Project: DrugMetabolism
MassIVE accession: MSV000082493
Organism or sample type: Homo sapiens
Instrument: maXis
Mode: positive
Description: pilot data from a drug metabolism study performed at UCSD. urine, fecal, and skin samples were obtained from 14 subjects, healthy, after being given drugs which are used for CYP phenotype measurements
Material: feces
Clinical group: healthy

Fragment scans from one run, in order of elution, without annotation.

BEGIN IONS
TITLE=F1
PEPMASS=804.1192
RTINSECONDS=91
183.0971 999
184.1037 158
185.1005 31
200.9234 22
251.1535 22
333.0371 26
350.0885 38
387.0912 20
406.0190 55
439.9692 36
452.9578 36
458.9034 26
472.9948 33
501.4986 27
510.8148 24
562.1293 44
586.3975 26
614.9343 29
622.0032 24
631.1168 23
642.0872 29
644.0067 142
644.4023 23
651.0691 20
662.9886 27
665.3589 26
684.5471 29
696.9080 38
705.6304 28
705.9969 20
760.9893 20
END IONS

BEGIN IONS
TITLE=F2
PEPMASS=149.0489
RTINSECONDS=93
104.9576 233
105.0294 999
122.0172 323
END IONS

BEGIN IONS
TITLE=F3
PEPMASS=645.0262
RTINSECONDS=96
149.0587 351
181.0792 250
267.0536 176
296.0610 296
315.1036 176
333.0302 222
337.1027 999
396.8410 157
436.9538 148
444.4218 213
462.8607 222
473.0127 194
477.0971 222
483.3428 213
491.0318 203
495.0232 176
501.0052 231
507.1307 194
507.9386 277
519.7484 194
521.6880 241
531.0258 241
544.0247 277
544.1825 222
552.1863 213
569.5238 157
601.1213 194
602.9828 241
643.0044 167
END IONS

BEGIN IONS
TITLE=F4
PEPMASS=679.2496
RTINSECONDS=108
210.8880 27
236.9977 34
287.0907 46
336.9932 24
337.0208 28
337.1075 579
362.0412 28
365.1380 999
365.8478 31
366.1402 136
366.1785 24
367.1064 24
382.0400 37
446.8992 30
485.9230 24
491.0815 24
515.9912 37
516.9570 28
521.6835 33
532.8546 34
538.7645 42
542.9409 36
551.7349 31
556.3964 27
562.3929 48
579.0093 34
581.0596 28
583.6073 28
605.8826 30
617.0345 43
622.0286 27
623.0473 70
639.8827 27
662.2452 27
664.8210 49
END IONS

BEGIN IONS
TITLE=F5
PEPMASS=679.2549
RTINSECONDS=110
244.0986 39
337.1060 814
338.0433 46
338.1157 156
339.1088 64
353.0807 50
363.1108 40
365.0969 48
365.1380 999
366.1395 349
367.1200 44
367.1632 50
397.1987 35
420.9602 40
445.0323 37
470.8024 40
500.9112 31
511.4262 60
551.1732 46
565.0472 73
568.5891 46
571.0046 35
579.2042 40
610.9780 35
614.9003 33
622.0211 52
633.5142 37
END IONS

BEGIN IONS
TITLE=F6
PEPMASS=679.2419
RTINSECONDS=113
308.0851 36
320.3121 52
335.1541 52
337.1049 476
338.1078 161
339.1096 47
363.0456 36
363.1691 32
364.1506 36
365.1364 999
366.1109 81
366.1367 154
470.9748 43
495.8095 29
515.5196 34
525.0938 38
529.2778 39
540.7974 36
552.9838 36
573.9316 66
578.5652 63
585.0205 39
587.9394 30
588.9434 32
589.1489 29
594.4887 55
613.0810 34
622.0391 39
623.0303 30
648.3111 32
676.1550 39
676.2880 39
END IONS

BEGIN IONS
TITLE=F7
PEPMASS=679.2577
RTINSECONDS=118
167.0642 20
185.0788 46
203.0917 54
256.0556 26
309.1028 25
311.1223 24
337.1034 384
338.1058 77
339.1105 77
342.0595 25
358.9914 44
365.1354 999
366.1340 113
366.7043 23
367.1538 31
369.4023 26
404.6797 24
407.1596 49
409.8924 29
416.1823 24
433.1239 26
472.1554 28
474.0579 24
493.1084 32
531.1997 20
539.0125 20
540.1246 24
580.0594 31
585.4592 32
590.9601 29
593.9675 25
623.0693 28
650.0868 41
END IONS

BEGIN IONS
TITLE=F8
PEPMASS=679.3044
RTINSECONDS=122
143.0720 37
151.0420 52
157.0877 22
185.0768 24
188.1277 20
204.0757 32
221.0976 44
243.1205 25
244.1412 37
275.0197 28
279.1465 22
280.1580 31
310.1422 31
337.1065 249
338.1063 42
339.1103 34
340.1120 25
347.6625 33
359.0741 24
365.1376 999
365.1949 22
366.1400 147
366.2858 43
367.1117 36
429.8728 29
448.8609 37
484.1531 20
515.1044 27
517.1966 37
525.1627 26
544.9954 31
592.0558 26
600.6913 25
622.0562 34
623.0574 22
661.9103 23
END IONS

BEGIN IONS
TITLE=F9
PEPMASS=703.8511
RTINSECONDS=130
143.1146 143
163.0561 77
167.0730 69
169.0595 74
171.0764 74
171.1149 110
177.0539 82
186.1220 123
187.1202 63
189.0905 228
294.1508 69
311.0076 91
340.0443 77
365.1362 220
372.1148 71
390.0745 88
444.2204 77
503.0626 88
509.6830 69
533.7604 176
534.7629 102
583.0262 66
592.8502 77
618.7996 999
619.2998 716
619.7662 74
619.8008 74
620.3068 121
623.2468 80
630.0095 115
644.0112 266
645.0106 85
648.1755 77
701.2489 66
702.2925 107
703.8485 790
END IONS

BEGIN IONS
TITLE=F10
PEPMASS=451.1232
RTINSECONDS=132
113.0637 61
116.9814 32
147.1136 39
173.1281 34
186.9852 51
239.0862 35
254.0753 62
255.0483 34
257.1502 32
282.0873 47
296.0905 32
309.1586 37
326.0197 27
332.1538 27
342.1737 34
357.0838 34
359.2452 35
359.8321 30
384.1842 32
403.9147 51
407.0639 37
418.8552 46
448.2217 76
449.0612 42
449.2038 30
451.1197 999
END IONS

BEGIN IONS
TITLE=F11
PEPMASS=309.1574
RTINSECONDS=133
85.0980 12
116.0708 14
122.0282 11
130.0827 9
151.0361 31
160.0513 9
169.0388 9
173.0502 94
173.0849 11
174.0516 11
181.0474 45
184.1286 10
203.0889 25
211.0779 10
213.0194 11
214.0891 10
224.0747 10
225.0758 215
226.0785 28
227.0787 11
228.0749 13
231.0676 32
233.0805 11
238.1131 12
260.0731 14
265.1002 10
267.0255 10
275.0900 240
276.0927 52
280.0532 11
280.1225 200
281.1248 17
300.0660 10
300.1140 9
307.1518 10
309.1576 999
END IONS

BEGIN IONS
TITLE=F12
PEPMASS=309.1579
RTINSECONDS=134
83.0818 15
104.1045 14
105.1054 13
132.0378 14
133.0664 12
151.0395 25
155.1062 14
165.0579 14
169.0462 17
170.0535 13
173.0484 31
181.0457 69
183.0439 12
195.1131 15
203.0887 22
208.0387 12
208.0850 13
209.1607 20
213.0945 20
215.0906 13
217.1035 16
219.0652 13
225.0750 228
231.0627 29
237.1077 12
249.0189 13
258.8807 18
269.0947 15
275.0917 149
276.0940 26
280.1232 250
292.1631 15
307.1463 16
309.1573 999
END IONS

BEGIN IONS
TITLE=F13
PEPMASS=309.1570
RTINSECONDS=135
99.9811 80
112.0858 124
130.0825 84
154.0556 84
172.9513 87
173.0523 405
181.0440 168
181.0682 190
205.0846 62
206.0679 69
207.9507 73
215.0608 73
218.8705 98
220.8714 87
225.0777 583
226.0773 84
231.0653 139
232.0650 87
245.0395 98
249.0540 77
251.0924 102
253.0311 84
253.0872 87
257.1437 66
260.0677 84
265.0497 69
268.0705 131
275.0497 69
275.0922 660
276.0941 95
279.1840 73
280.1270 492
283.0427 73
303.1860 66
307.1314 91
309.1593 999
END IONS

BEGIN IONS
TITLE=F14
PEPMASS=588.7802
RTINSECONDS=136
147.1078 71
187.1084 999
195.0762 81
213.1365 71
223.0580 71
244.1317 157
279.0753 71
282.1484 78
286.1417 171
300.1218 342
333.6545 100
357.1490 107
357.1794 530
358.1723 102
363.0630 74
399.1936 312
400.1923 83
403.1205 71
410.6989 131
428.1378 109
438.1953 150
454.2274 564
456.2134 171
468.2320 83
495.7336 93
511.2430 124
522.1027 71
539.8005 74
553.2620 131
567.2386 131
579.7366 105
580.2778 247
584.9095 76
586.2741 100
587.0524 97
588.7805 295
END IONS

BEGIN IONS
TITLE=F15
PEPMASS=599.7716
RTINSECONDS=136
134.1522 59
173.0925 73
215.1018 48
227.0842 52
254.0795 59
265.1376 62
283.1156 52
283.1496 114
291.0881 52
298.1039 48
300.1200 110
306.0053 66
321.1013 55
337.1043 274
360.1471 59
361.6554 52
365.1308 110
379.1547 48
397.0232 57
399.1878 75
402.9208 50
409.0621 103
474.0370 68
497.2117 68
506.7499 68
522.7138 57
530.7652 73
562.9724 48
563.1284 68
580.2863 59
582.2326 52
584.6212 87
587.7263 62
589.2761 105
597.1966 91
599.7687 999
END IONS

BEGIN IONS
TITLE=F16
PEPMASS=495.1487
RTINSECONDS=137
115.0356 35
133.0471 13
145.0547 14
167.0678 12
185.0819 72
227.0920 25
229.0646 18
238.0865 13
265.0883 12
268.0638 16
269.1309 13
271.1174 18
282.1120 21
283.1625 13
293.9590 14
294.1032 13
296.1391 12
302.0937 15
313.0229 15
317.1214 13
325.9703 17
330.1073 16
336.3228 14
337.0905 14
347.1391 13
353.1641 18
360.0437 31
375.1190 15
375.1974 78
376.1991 30
410.1672 13
423.6621 15
451.0378 15
463.3292 17
485.8782 15
495.1483 999
END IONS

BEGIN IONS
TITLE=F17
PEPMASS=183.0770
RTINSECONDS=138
100.9409 30
108.9537 23
113.9694 23
123.0785 54
131.9799 51
135.0091 35
136.0775 27
138.0574 30
139.0481 32
140.9448 27
141.9541 104
143.0032 29
145.0161 24
148.0525 37
148.9826 61
159.9678 151
161.0069 24
161.0667 322
162.9961 33
163.9827 25
177.9848 54
178.9886 23
183.0772 999
END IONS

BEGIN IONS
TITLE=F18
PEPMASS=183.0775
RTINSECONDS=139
90.9431 79
113.0583 35
132.9610 31
137.0810 60
137.9563 51
139.0507 142
141.9573 95
153.9476 33
159.9702 221
160.0408 55
160.9762 42
161.0638 214
173.0542 58
176.9677 38
177.9789 62
179.0210 33
183.0770 999
END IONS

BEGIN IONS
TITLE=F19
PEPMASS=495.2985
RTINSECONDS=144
149.0564 32
153.1381 24
163.0400 22
172.1434 19
178.0462 26
197.1304 23
199.0596 25
212.0539 27
236.1187 21
250.1429 27
268.0542 22
289.1022 18
312.9659 22
325.1656 21
325.9791 18
337.1068 70
340.1105 19
342.1141 18
349.1824 21
364.2071 18
369.0575 19
397.1400 21
401.0685 25
421.2334 22
424.0650 27
429.8509 24
452.2614 61
459.0269 19
463.1150 18
466.2729 101
477.2744 19
478.2655 20
479.2885 32
493.1123 25
493.2451 21
495.2982 999
END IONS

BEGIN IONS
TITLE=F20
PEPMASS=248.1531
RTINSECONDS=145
98.9806 62
111.0769 104
129.1338 59
155.1131 66
157.1022 76
173.0100 59
187.0976 69
199.0327 100
203.2452 55
210.0611 83
212.1739 86
213.1777 90
213.8721 73
225.0895 318
226.0915 190
229.2004 283
230.1531 80
230.1966 80
231.0576 83
231.1281 86
233.0607 80
240.1425 66
248.1518 999
END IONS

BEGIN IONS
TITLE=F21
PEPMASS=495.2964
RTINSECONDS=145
117.0784 96
155.0910 65
156.0066 65
187.0990 71
203.1192 90
215.0237 87
223.0956 93
231.1097 65
239.9203 74
293.0284 71
294.0204 127
295.1125 81
302.2041 71
310.9924 93
312.1194 84
337.0588 65
337.1058 74
344.9997 102
395.2059 68
401.0414 93
402.0218 78
413.0658 115
421.2281 115
422.1983 74
425.2419 78
437.9657 87
451.9375 71
461.1032 84
466.2717 310
475.4397 71
478.2289 71
478.2601 65
483.1734 65
483.9666 74
493.2951 152
495.2954 999
END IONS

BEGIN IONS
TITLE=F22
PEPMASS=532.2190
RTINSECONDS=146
179.0030 61
191.0638 66
224.1211 76
245.0457 66
261.1184 61
265.0884 79
265.1253 82
271.0336 100
272.1701 61
275.0761 58
278.1628 90
283.1536 92
296.1824 74
316.1426 74
320.9980 76
323.1570 66
324.0558 58
336.0590 61
337.1029 103
339.1390 79
343.0874 66
349.0823 66
363.0996 69
388.8874 61
405.1065 71
443.0387 79
473.1464 999
474.1414 158
474.1721 90
475.1615 121
481.1481 103
481.2202 61
497.1904 69
507.9034 63
529.5325 61
532.2201 693
END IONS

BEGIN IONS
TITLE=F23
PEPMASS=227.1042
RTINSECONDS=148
85.0597 82
93.0655 44
108.0844 62
111.0396 36
125.9924 42
131.0865 48
139.0695 72
145.9249 48
146.1030 62
147.0424 48
157.9717 66
163.1108 52
166.0471 44
166.0953 56
175.0696 40
181.9343 48
183.0789 62
186.0851 34
186.9581 82
187.0607 40
189.0463 40
191.1107 111
192.1313 44
193.0792 66
198.0516 64
205.0876 149
207.9878 48
209.1165 78
211.0903 34
217.1424 40
227.1025 999
END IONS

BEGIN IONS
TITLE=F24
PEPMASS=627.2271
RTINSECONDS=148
138.0872 39
149.0576 46
191.0654 38
191.1441 52
268.1634 42
283.1590 100
298.1895 47
312.9781 41
337.1091 39
337.1393 59
349.9583 42
361.0431 52
384.0956 44
397.2202 44
430.6786 49
456.9746 54
477.9960 46
507.2950 44
508.2888 39
512.0036 69
515.9738 46
524.1044 49
525.2868 44
541.0843 46
542.1198 39
555.7008 39
570.6296 65
570.7236 54
587.2877 47
589.7247 52
623.0441 106
624.0377 822
625.0374 175
625.1500 64
625.2001 93
627.2253 999
END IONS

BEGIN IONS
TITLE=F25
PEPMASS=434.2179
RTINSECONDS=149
89.0569 176
95.0842 104
105.0290 88
131.0540 88
133.0844 646
149.0582 98
159.0061 82
164.0330 114
177.1259 78
179.0023 108
183.0636 261
193.0849 480
196.1270 75
197.0146 95
206.1120 95
221.1387 150
225.0736 82
240.1058 78
243.0717 147
252.1588 199
266.1688 78
285.1892 108
287.1240 78
310.0548 114
360.1298 98
361.2981 101
365.1474 82
371.2489 85
415.1743 104
415.2577 803
416.0810 111
416.2545 209
417.2521 78
431.1235 104
432.2954 150
434.2174 999
END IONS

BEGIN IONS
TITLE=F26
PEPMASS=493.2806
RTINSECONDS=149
81.0258 45
119.0469 51
156.1241 62
163.0559 49
164.1056 43
189.0886 51
246.1575 53
251.0466 45
261.0337 43
265.0890 111
266.0883 43
268.1440 62
292.1593 73
305.0831 64
315.0697 43
324.0717 53
336.1098 79
337.1057 111
338.1058 113
348.0717 60
348.1861 66
349.0649 43
359.0174 58
363.1736 81
364.1435 51
365.0624 45
372.0782 60
391.9662 51
396.1284 66
419.2032 45
435.5278 53
451.7562 51
453.1957 90
464.2567 58
479.2420 47
493.2816 999
END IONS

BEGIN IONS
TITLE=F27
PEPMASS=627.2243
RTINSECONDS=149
181.1208 45
227.9363 44
231.0949 42
234.1570 47
263.0891 65
283.1531 53
294.1099 49
311.1459 87
312.1329 39
313.1597 49
324.1213 40
351.2215 53
394.1015 40
397.1993 52
445.1140 40
452.0623 45
459.4876 45
475.1013 45
478.0251 47
501.2768 49
522.5223 71
530.0321 40
540.0044 58
542.0037 102
547.1865 52
549.5688 57
558.5283 44
561.0200 40
593.1830 65
623.0311 91
623.9648 62
624.0338 999
624.1457 53
625.0387 191
625.3168 96
627.2299 351
END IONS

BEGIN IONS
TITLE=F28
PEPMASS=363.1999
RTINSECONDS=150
128.0658 29
148.0545 29
149.0977 22
155.1046 22
163.0629 17
167.0774 31
179.0028 22
179.0241 23
184.0791 23
224.1055 17
229.1283 30
240.1472 22
242.0799 35
250.0421 16
251.0931 22
258.0942 17
261.0215 26
277.0689 22
281.0362 24
300.9840 36
304.1826 26
305.8778 23
316.7754 26
317.0728 27
317.9127 23
344.1079 22
346.1920 19
348.0753 24
363.1993 999
END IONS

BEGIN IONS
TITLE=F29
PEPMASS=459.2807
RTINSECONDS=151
87.0394 100
89.0558 670
90.0627 27
131.0695 56
133.0842 999
177.1109 330
178.1140 72
179.1275 40
181.1001 23
205.0155 23
213.0567 24
214.0806 26
221.1200 61
221.1400 42
222.1319 23
251.1258 24
265.1687 43
266.1950 44
267.2351 24
269.0001 30
283.1767 35
309.1975 29
326.8570 23
337.1031 32
353.2159 49
371.2337 69
390.4786 26
394.2008 28
398.2395 32
399.0770 33
415.2524 57
416.2663 25
417.0859 27
435.0691 23
437.1107 33
459.2839 580
END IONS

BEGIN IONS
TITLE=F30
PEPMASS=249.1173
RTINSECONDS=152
80.9432 60
126.0433 80
159.0920 82
161.0526 80
161.0890 102
172.0536 74
188.0740 55
196.9860 82
203.9387 49
207.0546 66
215.0239 85
218.0996 63
223.0242 162
227.0990 123
236.0933 52
247.0219 49
249.1167 999
END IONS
